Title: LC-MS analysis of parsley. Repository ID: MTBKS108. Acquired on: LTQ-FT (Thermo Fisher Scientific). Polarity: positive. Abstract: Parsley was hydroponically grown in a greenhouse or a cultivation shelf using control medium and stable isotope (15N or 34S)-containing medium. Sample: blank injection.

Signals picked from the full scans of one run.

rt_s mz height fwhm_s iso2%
5833 613.9039 7.1e3 20 -
5835 1381.2377 6.7e3 15 -
5835 328.2748 5.9e3 35 -
5835 299.2582 4.8e3 18 -
5846 650.0361 9.9e3 33 -
5846 613.9236 7.2e3 26 -
5846 736.7047 6.6e3 44 -
5846 690.6627 6.3e3 26 -
5846 1105.0340 6.1e3 24 -
5849 552.5326 6.2e3 18 -
5849 324.2899 5.3e3 35 -
5849 442.0288 4.4e3 55 -
5853 266.2327 6.6e3 20 -
5855 581.6357 5.4e3 22 -
5860 650.0505 8.8e3 13 -
5860 613.9389 6.3e3 13 -
5860 736.7219 5.9e3 18 -
5860 271.1880 4.2e3 75 -
5862 526.2422 5.8e3 22 -
5862 480.4855 4.4e3 15 -
5866 526.2105 7.4e3 15 -
5868 650.0209 8.3e3 11 -
5868 266.2328 7.2e3 89 -
5871 613.9272 6.0e3 42 -
5873 1227.8120 4.3e3 46 -
5875 1381.2803 7.5e3 59 -
5875 1105.0395 6.0e3 15 -
5875 850.0380 5.0e3 35 -
5875 442.0243 4.7e3 22 -
5879 480.4729 6.7e3 18 -
5882 526.2262 9.3e3 73 -
5882 650.0391 8.5e3 35 -
5882 736.7086 6.6e3 24 -
5882 434.2751 5.7e3 33 -
5882 690.6654 5.4e3 38 -
5882 442.0330 4.8e3 40 -
5882 1004.5905 4.7e3 42 -
5884 441.1887 5.3e3 22 -
5886 480.4630 6.1e3 23 -
5888 249.2061 9.9e3 9 -
5888 736.6910 7.5e3 23 -
5888 480.4517 7.1e3 7 -
5888 613.9073 6.7e3 7 -
5890 526.2194 9.9e3 62 -
5890 454.2651 4.3e3 65 -
5895 650.0490 1.0e4 11 -
5895 613.9358 7.1e3 16 -
5895 480.4798 5.7e3 18 -
5895 552.5441 5.6e3 13 -
5901 526.2075 8.9e3 38 -
5901 480.4588 8.2e3 67 -
5901 442.0154 5.1e3 47 -
5904 526.2144 9.8e3 21 -
5904 850.0213 5.3e3 27 -
5909 690.6100 6.9e3 13 -
5909 392.2282 5.0e3 60 -
5911 249.2061 9.0e3 7 -
5911 690.6352 7.0e3 24 -
5911 552.5119 4.9e3 21 -
5913 1381.2287 7.4e3 23 -
5913 480.4418 5.8e3 25 -
5913 850.0055 5.3e3 26 -
5913 436.2544 4.9e3 115 -
5915 526.2162 8.5e3 9 -
5918 613.8928 4.6e3 18 -
5920 649.9924 9.9e3 11 -
5920 526.1869 9.4e3 11 -
5920 526.1981 7.6e3 29 -
5922 650.0042 8.0e3 20 -
5922 649.9817 5.3e3 9 -
5922 452.2494 4.7e3 64 -
5924 613.9018 9.4e3 26 -
5924 480.4479 8.3e3 26 -
5924 552.5132 7.5e3 17 -
5924 409.2724 4.6e3 26 -
5928 644.4953 5.4e3 22 -
5928 1227.8061 4.6e3 15 -
5931 480.4607 7.8e3 22 -
5933 690.6585 8.1e3 15 -
5933 1381.2711 7.9e3 15 -
5933 736.6999 7.8e3 15 -
5935 836.5568 5.6e3 75 -
5935 442.0293 5.2e3 15 -
5935 1004.5797 4.8e3 18 -
5935 380.2281 4.2e3 70 -
5937 650.0412 9.1e3 15 -
5937 480.4660 7.4e3 18 -
5937 1105.0319 6.5e3 15 -
5937 526.2339 6.3e3 18 -
5937 581.6265 5.2e3 13 -
5937 428.3376 4.2e3 177 -
5942 271.1880 4.4e3 64 -
5944 249.2062 9.8e3 33 -
5944 454.2651 4.8e3 56 -
5946 480.4472 8.6e3 61 -
5946 409.2717 4.7e3 15 -
5948 608.5009 5.4e3 20 -
5950 526.1949 5.7e3 13 -
5950 328.2748 4.3e3 22 -
5955 736.6909 7.9e3 15 -
5957 600.4692 5.2e3 15 -
5957 392.2282 5.2e3 85 -
5959 480.4749 8.4e3 15 -
5964 480.4680 8.7e3 9 -
5964 736.7027 8.4e3 13 -
5964 850.0357 6.0e3 20 -
5964 442.0312 5.9e3 11 -
5964 409.2870 4.6e3 15 -
5966 506.2965 4.4e3 122 -
5970 1381.2430 8.9e3 22 -
5970 690.6444 7.9e3 48 -
5970 727.5111 4.2e3 35 -
5975 249.2062 9.9e3 22 -
5977 445.1202 7.9e3 24 -
5979 556.4427 5.8e3 20 -
5981 1004.5587 5.5e3 44 -
5983 463.1311 1.0e4 26 -
5983 442.0172 5.1e3 46 -
5990 938.8666 4.4e3 68 -
5990 654.5761 4.4e3 63 -
5994 1105.0284 6.2e3 17 -
5996 434.2748 4.3e3 33 -
5999 937.8634 5.6e3 43 -
6001 480.4643 9.1e3 17 -
6001 442.0282 4.8e3 17 -
6005 512.4160 8.2e3 26 -
6005 581.5795 5.8e3 11 -
6009 634.4522 4.4e3 23 -
6009 425.0184 4.2e3 35 -
6011 271.1880 8.0e3 10 -
6011 562.3221 6.1e3 23 -
6011 443.2255 5.1e3 21 -
6011 341.3053 5.1e3 8 -
6011 530.3177 4.6e3 25 -
6014 618.4584 8.1e3 23 -
6014 519.5864 5.7e3 24 -
6014 462.3065 5.6e3 17 -
6014 957.1323 5.4e3 55 -
6014 538.2858 5.4e3 19 -
6014 516.3903 5.4e3 27 -
6014 480.2802 5.2e3 23 -
6014 526.3228 5.1e3 30 -
6014 468.2442 4.6e3 15 -
6014 634.3440 4.6e3 21 -
6014 660.5060 4.6e3 15 -
6014 648.3966 4.4e3 23 -
6014 526.4321 4.2e3 17 -
6016 540.3022 9.3e3 234 -
6016 604.4423 6.9e3 10 -
6016 574.4319 5.2e3 17 -
6016 520.2763 5.1e3 19 -
6016 360.2383 5.0e3 11 -
6018 345.2819 1.0e4 25 -
6018 381.0444 7.8e3 19 -
6018 492.3174 7.4e3 48 -
6018 488.2699 6.6e3 26 -
6018 425.0095 5.4e3 28 -
6018 664.3919 5.2e3 26 -
6018 448.2613 5.1e3 23 -
6018 517.5951 4.7e3 32 -
6018 440.2495 4.7e3 30 -
6018 198.1851 4.4e3 42 -
6018 320.2070 4.3e3 17 -
6020 434.2386 9.1e3 48 -
6020 789.3047 8.3e3 40 -
6020 746.5063 7.9e3 29 -
6020 558.4005 6.8e3 86 -
6020 746.5629 6.5e3 13 -
6020 622.3443 6.4e3 90 -
6020 640.5603 6.1e3 25 -
6020 578.3542 5.8e3 55 -
6020 364.2331 5.8e3 75 -
6020 480.2441 5.7e3 21 -
6022 613.9192 8.6e3 41 -
6022 672.4693 7.8e3 71 -
6022 496.3122 5.8e3 75 -
6022 500.2705 5.8e3 25 -
6022 608.3280 5.6e3 86 -
6022 632.3486 5.4e3 32 -
6022 364.1967 5.3e3 48 -
6022 598.4320 4.9e3 21 -
6022 528.3905 4.8e3 28 -
6022 544.2972 4.8e3 19 -
6022 618.4214 4.4e3 47 -
6022 472.3273 4.4e3 19 -
6022 568.2982 4.3e3 13 -
6022 488.3588 4.2e3 27 -
6022 574.3602 4.2e3 21 -
6024 524.3073 9.5e3 118 -
6024 488.3949 7.8e3 73 -
6024 334.8581 6.3e3 19 -
6024 1000.2891 6.0e3 15 -
6024 606.3128 5.6e3 23 -
6024 538.2862 5.5e3 36 -
6024 451.0694 5.0e3 30 -
6024 474.3795 4.9e3 27 -
6024 449.9421 4.8e3 32 -
6024 315.7236 4.8e3 11 -
6024 951.8428 4.8e3 34 -
6024 660.3813 4.5e3 30 -
6024 460.2544 4.4e3 19 -
6024 488.3221 4.3e3 25 -
6024 343.2663 4.2e3 71 -
6024 626.3403 4.2e3 13 -
6024 470.3845 4.2e3 36 -
6024 536.2710 4.2e3 15 -
6026 409.2738 8.4e3 29 -
6026 660.4692 8.4e3 82 -
6026 920.8480 8.3e3 38 -
6026 568.3333 8.3e3 75 -
6026 564.3021 7.9e3 146 -
6026 745.5030 7.1e3 48 -
6026 456.2805 6.7e3 80 -
6026 594.3494 6.7e3 73 -
6026 602.4271 6.6e3 73 -
6026 474.3063 6.5e3 59 -
6026 620.3647 5.9e3 40 -
6026 716.4955 5.8e3 23 -
6026 574.3081 5.2e3 28 -
6026 374.2174 5.1e3 25 -
6026 562.3953 5.1e3 17 -
6026 446.3483 4.4e3 21 -
6026 732.5267 4.4e3 25 -
6028 602.3389 6.7e3 98 -
6028 634.3810 6.7e3 21 -
6028 366.2125 5.7e3 36 -
6028 476.2494 5.5e3 46 -
6028 646.4899 5.3e3 27 -
6028 600.3241 5.1e3 15 -
6028 430.3530 4.9e3 38 -
6028 512.2701 4.3e3 32 -
6030 508.3120 9.2e3 46 -
6030 472.2757 8.9e3 109 -
6030 452.2495 8.4e3 136 -
6030 658.4905 7.5e3 207 -
6030 486.3794 7.4e3 78 -
6030 414.3580 6.9e3 53 -
6030 566.3536 6.3e3 38 -
6030 662.3763 6.1e3 15 -
6030 658.3655 4.6e3 21 -
6030 622.3803 4.6e3 36 -
6030 542.4421 4.5e3 21 -
6032 462.2702 1.0e4 57 -
6032 468.2809 9.6e3 92 -
6032 1227.7803 8.7e3 47 -
6032 488.2708 7.6e3 71 -
6032 328.2848 7.2e3 42 -
6032 532.4213 6.8e3 23 -
6032 350.2176 6.8e3 46 -
6032 420.2229 6.3e3 57 -
6032 518.3332 5.3e3 38 -
6032 676.3910 4.9e3 19 -
6032 315.7318 4.8e3 21 -
6032 394.2076 4.5e3 15 -
6035 464.2493 9.3e3 69 -
6035 1004.5796 9.1e3 23 -
6035 570.4367 6.9e3 46 -
6035 749.4234 6.2e3 27 -
6035 576.3385 6.1e3 42 -
6035 278.2477 6.0e3 48 -
6035 556.4212 5.9e3 61 -
6035 656.4743 5.7e3 50 -
6035 626.3753 5.3e3 25 -
6035 630.4224 5.2e3 57 -
6035 315.7379 5.1e3 15 -
6035 610.3800 5.1e3 23 -
6035 730.5109 4.9e3 21 -
6035 562.3589 4.6e3 44 -
6035 356.4657 4.5e3 13 -
6035 127.3377 4.5e3 17 -
6037 608.5979 8.8e3 34 -
6037 561.6349 6.4e3 46 -
6037 654.3707 6.3e3 36 -
6037 382.2440 6.2e3 63 -
6037 520.9667 6.1e3 56 -
6037 460.3275 5.5e3 15 -
6037 546.3996 5.3e3 19 -
6037 334.8720 5.0e3 34 -
6037 402.2487 4.7e3 23 -
6037 388.2335 4.6e3 34 -
6039 548.3072 9.7e3 44 -
6039 434.2752 9.3e3 48 -
6039 514.4108 8.9e3 54 -
6039 438.2700 8.5e3 61 -
6039 500.3950 8.5e3 84 -
6039 458.3844 8.4e3 63 -
6039 628.4802 8.0e3 34 -
6039 1112.7793 7.9e3 36 -
6039 960.9645 7.8e3 25 -
6039 534.2918 7.4e3 63 -
6039 672.5054 7.4e3 29 -
6039 450.2335 7.1e3 52 -
6039 446.2755 6.7e3 69 -
6039 520.3124 6.7e3 103 -
6039 224.1857 6.6e3 36 -
6039 680.3862 6.5e3 57 -
6039 618.3852 6.4e3 32 -
6039 476.3224 6.3e3 19 -
6039 450.2234 6.2e3 46 -
6039 502.3747 6.0e3 80 -
6039 572.4167 5.2e3 44 -
6039 332.2069 5.1e3 13 -
6039 550.2864 4.8e3 40 -
6039 634.3443 4.5e3 17 -
6041 464.2860 8.7e3 88 -
6041 562.3230 8.5e3 46 -
6041 576.3750 6.8e3 36 -
6041 614.3392 6.8e3 71 -
6041 556.2970 5.7e3 29 -
6041 506.3329 5.3e3 29 -
6041 558.4368 5.3e3 50 -
6041 644.5114 5.2e3 50 -
6041 448.2614 5.2e3 23 -
6041 506.2606 5.1e3 19 -
6041 462.3066 4.9e3 61 -
6041 614.4267 4.8e3 50 -
6041 544.3845 4.7e3 34 -
6041 560.3792 4.7e3 21 -
6043 512.3068 9.3e3 113 -
6043 490.2650 8.9e3 82 -
6043 478.3016 7.9e3 132 -
6043 504.2810 7.7e3 174 -
6043 618.4584 7.0e3 56 -
6043 604.3695 6.8e3 40 -
6043 532.3121 6.6e3 13 -
6043 641.5725 6.5e3 92 -
6043 746.5623 6.4e3 15 -
6043 560.4163 6.2e3 67 -
6043 546.3127 6.0e3 75 -
6043 448.2910 6.0e3 46 -
6043 460.2551 5.7e3 23 -
6043 658.4534 5.4e3 46 -
6043 546.3282 5.4e3 75 -
6043 381.0460 5.4e3 19 -
6043 544.2974 5.3e3 38 -
6043 612.3245 5.3e3 17 -
6043 732.5276 5.2e3 17 -
6043 644.4367 4.4e3 21 -
6045 480.2804 9.8e3 67 -
6045 428.3372 9.7e3 23 -
6045 596.3287 8.8e3 94 -
6045 564.3384 8.6e3 176 -
6045 336.3111 7.6e3 8 -
6045 592.3336 6.8e3 82 -
6045 1118.8767 5.2e3 53 -
6045 546.4364 5.1e3 23 -
6045 590.3191 4.7e3 34 -
6045 714.5162 4.3e3 21 -
6047 422.2389 9.6e3 90 -
6047 789.2874 9.5e3 23 -
6047 624.3600 9.3e3 78 -
6047 542.3179 8.5e3 36 -
6047 640.3549 7.5e3 59 -
6047 404.2282 7.5e3 109 -
6047 582.3125 6.9e3 23 -
6047 548.3438 6.8e3 57 -
6047 500.2704 6.3e3 71 -
6047 792.4420 6.3e3 46 -
6047 606.3852 5.8e3 50 -
6047 472.3637 5.5e3 78 -
6047 446.3481 5.4e3 13 -
6047 620.3288 5.4e3 40 -
6047 372.3293 5.1e3 59 -
6047 516.3892 5.0e3 33 -
6047 584.4525 4.9e3 63 -
6047 559.8881 4.5e3 46 -
6047 408.2595 4.5e3 19 -
6049 390.2124 8.3e3 57 -
6049 378.2125 8.1e3 84 -
6049 526.3233 6.9e3 17 -
6049 574.3960 6.4e3 61 -
6049 356.4593 6.3e3 15 -
6049 488.2860 6.0e3 86 -
6049 337.3295 5.6e3 29 -
6049 517.5944 5.0e3 17 -
6049 462.2340 4.7e3 15 -
6049 474.3432 4.4e3 21 -
6049 618.3494 4.3e3 34 -
6051 409.2691 9.5e3 50 -
6051 443.2254 7.2e3 36 -
6051 520.2757 7.0e3 56 -
6051 636.3596 7.0e3 128 -
6051 604.4424 6.7e3 63 -
6051 224.1858 5.7e3 15 -
6051 429.2616 5.4e3 8 -
6051 366.2122 5.0e3 33 -
6051 634.4172 4.4e3 21 -
6053 582.3491 8.2e3 201 -
6053 542.4065 8.0e3 52 -
6053 600.3231 7.0e3 25 -
6053 1001.2871 6.9e3 15 -
6053 530.4415 6.9e3 29 -
6053 590.3542 6.8e3 69 -
6053 267.2359 6.7e3 57 -
6053 348.2019 6.7e3 67 -
6053 352.1968 6.7e3 94 -
6053 618.4221 6.3e3 48 -
6053 552.3023 5.9e3 78 -
6053 334.8537 5.8e3 19 -
6053 574.4320 5.8e3 23 -
